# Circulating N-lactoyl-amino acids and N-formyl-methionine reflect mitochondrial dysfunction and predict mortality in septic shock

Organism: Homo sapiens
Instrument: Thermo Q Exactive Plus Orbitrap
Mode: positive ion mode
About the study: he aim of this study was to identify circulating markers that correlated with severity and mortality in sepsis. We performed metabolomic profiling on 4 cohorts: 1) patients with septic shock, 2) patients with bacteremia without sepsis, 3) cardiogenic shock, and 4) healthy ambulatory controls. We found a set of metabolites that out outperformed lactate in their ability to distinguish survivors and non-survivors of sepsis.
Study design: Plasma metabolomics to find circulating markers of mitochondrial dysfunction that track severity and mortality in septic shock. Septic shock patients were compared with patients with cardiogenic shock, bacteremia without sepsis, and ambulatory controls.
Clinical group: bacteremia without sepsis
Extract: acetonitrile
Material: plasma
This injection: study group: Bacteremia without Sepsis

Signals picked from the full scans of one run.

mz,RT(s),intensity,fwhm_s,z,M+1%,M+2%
80.050,145,4.3e5,61,-,-,-
480.309,145,4.1e5,23,1,30,-
500.276,145,2.6e5,21,1,24,-
516.306,145,2.3e5,11,1,23,-
129.066,145,2.2e5,10,-,-,-
386.290,145,1.9e5,29,1,25,-
142.086,145,1.8e5,10,-,-,-
194.081,145,1.5e5,16,-,-,-
303.236,145,1.1e5,22,-,-,-
490.291,145,1.1e5,15,-,-,-
524.275,145,9.4e4,12,1,36,-
238.107,145,9.3e4,16,-,-,-
251.077,145,9.2e4,9,-,-,-
388.306,145,9.1e4,31,-,-,-
137.046,145,7.0e4,7,-,-,-
279.170,145,6.2e4,22,-,-,-
95.024,145,5.9e4,10,-,-,-
263.075,145,5.4e4,7,-,-,-
148.097,145,5.4e4,14,-,-,-
293.186,145,5.2e4,16,-,-,-
277.118,145,4.9e4,20,-,-,-
206.067,145,4.8e4,84,-,-,-
134.081,145,4.8e4,9,-,-,-
556.369,145,4.4e4,10,-,-,-
168.066,146,8.9e4,12,-,-,-
240.024,146,7.1e4,11,-,-,-
112.051,146,4.4e4,11,-,-,-
145.097,148,3.3e5,10,1,8,-
182.079,148,1.5e5,12,-,-,-
109.032,148,1.1e5,7,-,-,-
128.071,148,8.4e4,12,-,-,-
558.247,149,5.4e4,15,1,29,-
260.059,149,5.1e4,12,-,-,-
223.105,149,4.8e4,26,-,-,-
314.225,149,4.2e4,16,-,-,-
476.348,150,8.2e4,9,1,28,-
167.079,153,5.5e5,9,1,6,-
183.053,153,3.9e4,8,-,-,-
120.081,153,3.7e4,34,-,-,-
172.040,154,9.6e5,4,1,8,-
96.044,154,9.5e5,13,1,6,-
312.217,154,7.2e5,21,-,-,-
302.233,154,6.3e5,22,-,-,-
533.325,154,1.3e5,33,-,-,-
336.217,154,1.2e5,24,-,-,-
356.243,154,9.1e4,41,-,-,-
101.071,154,6.2e4,85,-,-,-
265.116,154,6.0e4,40,-,-,-
218.007,154,5.6e4,19,-,-,-
470.288,154,5.4e4,26,1,35,-
231.084,154,5.3e4,9,-,-,-
533.294,154,5.1e4,16,-,-,-
330.228,154,4.8e4,25,-,-,-
184.097,154,4.0e4,20,-,-,-
283.175,154,3.8e4,14,-,-,-
102.066,155,4.0e5,12,-,-,-
305.157,155,2.9e5,11,1,14,-
111.020,155,7.6e4,12,-,-,-
140.068,155,6.3e4,18,-,-,-
155.154,155,6.2e4,16,-,-,-
235.047,155,6.1e4,14,-,-,-
232.064,155,4.3e4,14,-,-,-
86.060,156,6.1e5,14,-,-,-
188.014,156,9.1e4,10,-,-,-
271.999,156,5.1e4,12,-,-,-
217.017,156,5.0e4,14,-,-,-
137.060,158,1.4e5,11,-,-,-
132.048,158,4.5e4,12,-,-,-
226.069,158,4.2e4,11,-,-,-
195.116,158,3.8e4,11,-,-,-
432.311,159,1.1e6,36,-,-,-
234.043,159,7.4e5,14,-,-,-
150.058,159,5.8e5,12,-,-,-
358.259,159,2.7e5,29,1,22,-
256.025,159,2.3e5,12,1,9,-
199.083,159,2.0e5,12,1,9,-
415.304,159,1.9e5,38,-,-,-
488.277,159,1.6e5,34,1,27,-
313.220,159,1.4e5,44,-,-,-
221.065,159,1.1e5,12,-,-,-
278.007,159,9.8e4,12,-,-,-
113.071,159,9.5e4,12,-,-,-
154.086,159,8.9e4,15,-,-,-
211.119,159,5.1e4,12,-,-,-
90.037,159,5.0e4,12,-,-,-
237.038,159,4.8e4,11,-,-,-
171.088,159,4.5e4,14,-,-,-
123.941,159,4.1e4,35,-,-,-
293.981,159,4.0e4,11,-,-,-
208.111,160,7.1e4,12,-,-,-
167.093,163,2.4e5,15,1,12,-
267.077,163,1.1e5,14,1,14,-
510.259,163,5.5e4,33,-,-,-
283.051,163,4.5e4,12,-,-,-
402.300,163,4.3e4,11,-,-,-
146.081,164,9.0e5,5,-,-,-
144.927,164,7.3e4,19,-,-,-
452.328,164,6.3e4,36,-,-,-
128.954,165,1.9e5,33,-,-,-
229.068,165,4.7e4,12,-,-,-
303.149,165,4.6e4,11,-,-,-
257.101,165,4.3e4,12,-,-,-
512.335,166,3.5e5,30,1,28,5
204.134,166,2.2e5,11,1,9,-
142.061,166,1.7e5,14,-,-,-
494.285,166,1.5e5,34,1,31,-
291.223,166,1.2e5,21,-,-,-
245.095,166,8.8e4,12,-,-,-
168.063,166,7.3e4,9,-,-,-
128.082,168,5.8e5,10,1,5,-
199.108,168,1.9e5,15,1,10,-
107.967,168,1.6e5,35,-,-,-
154.098,168,7.6e4,11,-,-,-
189.056,168,5.7e4,11,-,-,-
151.123,168,4.0e4,10,-,-,-
235.119,169,2.4e5,12,1,13,-
170.081,169,6.9e4,16,-,-,-
300.217,170,7.8e5,21,1,18,-
271.165,170,4.1e5,30,1,13,-
467.348,170,2.1e5,36,1,35,-
167.074,170,1.4e5,10,-,-,-
85.028,170,1.1e5,22,-,-,-
112.039,170,7.7e4,12,-,-,-
290.230,170,7.0e4,21,-,-,-
234.085,170,6.9e4,11,-,-,-
212.103,170,5.3e4,12,-,-,-
248.168,170,5.3e4,22,-,-,-
208.097,170,5.0e4,53,-,-,-
360.274,171,9.7e4,33,-,-,-
137.046,171,7.9e4,12,-,-,-
139.988,171,7.8e4,24,-,-,-
247.108,171,6.0e4,26,-,-,-
164.074,171,3.8e4,11,-,-,-
135.997,173,1.0e5,19,-,-,-
240.003,173,7.7e4,19,-,-,-
474.310,173,4.5e4,30,-,-,-
224.029,174,4.4e5,20,1,9,-
132.987,174,3.5e5,19,-,-,-
140.082,174,2.7e5,13,-,-,-
293.147,174,2.5e5,27,1,14,-
137.071,174,2.0e5,30,-,-,-
285.071,174,1.4e5,21,1,16,-
534.315,174,8.3e4,33,-,-,-
174.055,174,5.9e4,18,-,-,-
434.317,174,5.0e4,35,-,-,-
375.098,174,4.5e4,23,-,-,-
464.129,174,4.5e4,19,-,-,-
309.121,174,4.0e4,28,-,-,-
226.996,174,3.8e4,20,-,-,-
263.089,176,1.1e5,22,1,14,-
273.095,176,1.0e5,13,-,-,-
254.100,176,7.1e4,13,-,-,-
194.085,176,3.9e4,10,-,-,-
472.303,178,7.9e5,34,1,27,-
414.300,178,6.1e5,38,-,-,-
359.124,178,1.4e5,27,-,-,-
393.079,178,1.3e5,22,1,20,-
495.379,178,1.1e5,23,-,-,-
143.082,178,8.4e4,15,-,-,-
508.375,178,6.2e4,15,1,36,-
197.084,178,4.7e4,11,-,-,-
100.039,178,4.3e4,18,-,-,-
289.071,178,3.9e4,21,-,-,-
433.314,179,2.9e5,38,-,-,-
166.072,179,2.2e5,11,-,-,-
479.229,179,1.1e5,25,1,36,-
173.078,179,9.6e4,11,-,-,-
81.045,179,9.6e4,9,-,-,-
386.124,179,5.9e4,39,-,-,-
215.070,179,4.7e4,8,-,-,-
187.108,179,4.2e4,11,-,-,-
582.246,179,4.1e4,22,-,-,-
308.085,180,7.1e5,11,1,12,-
154.061,180,5.5e5,11,1,7,-
286.104,180,4.2e5,11,1,11,-
324.059,180,4.0e5,11,1,13,8
185.092,180,2.2e5,10,1,8,-
141.139,180,2.0e5,11,1,9,-
344.156,180,4.3e4,10,-,-,-
305.086,181,9.9e5,11,1,11,2
283.104,181,6.6e5,10,1,13,-
341.157,181,5.0e5,10,1,13,-
321.060,181,4.1e5,11,1,12,7
136.062,181,1.6e5,14,-,-,-
174.998,183,2.3e5,16,-,-,-
308.185,183,2.1e5,20,1,17,-
246.108,183,1.3e5,10,-,-,-
145.076,183,9.8e4,15,-,-,-
245.186,183,7.1e4,21,-,-,-
288.088,183,5.0e4,37,-,-,-
430.162,183,4.5e4,22,-,-,-
218.048,183,4.5e4,11,-,-,-
230.140,184,6.3e4,88,-,-,-
307.053,184,5.7e4,22,-,-,-
155.081,184,5.6e4,10,-,-,-
309.007,184,5.2e4,18,-,-,-
190.972,184,4.8e4,16,-,-,-
285.100,185,5.8e4,5,-,-,-
226.144,185,5.1e4,7,-,-,-
175.002,186,1.2e6,5,1,4,8
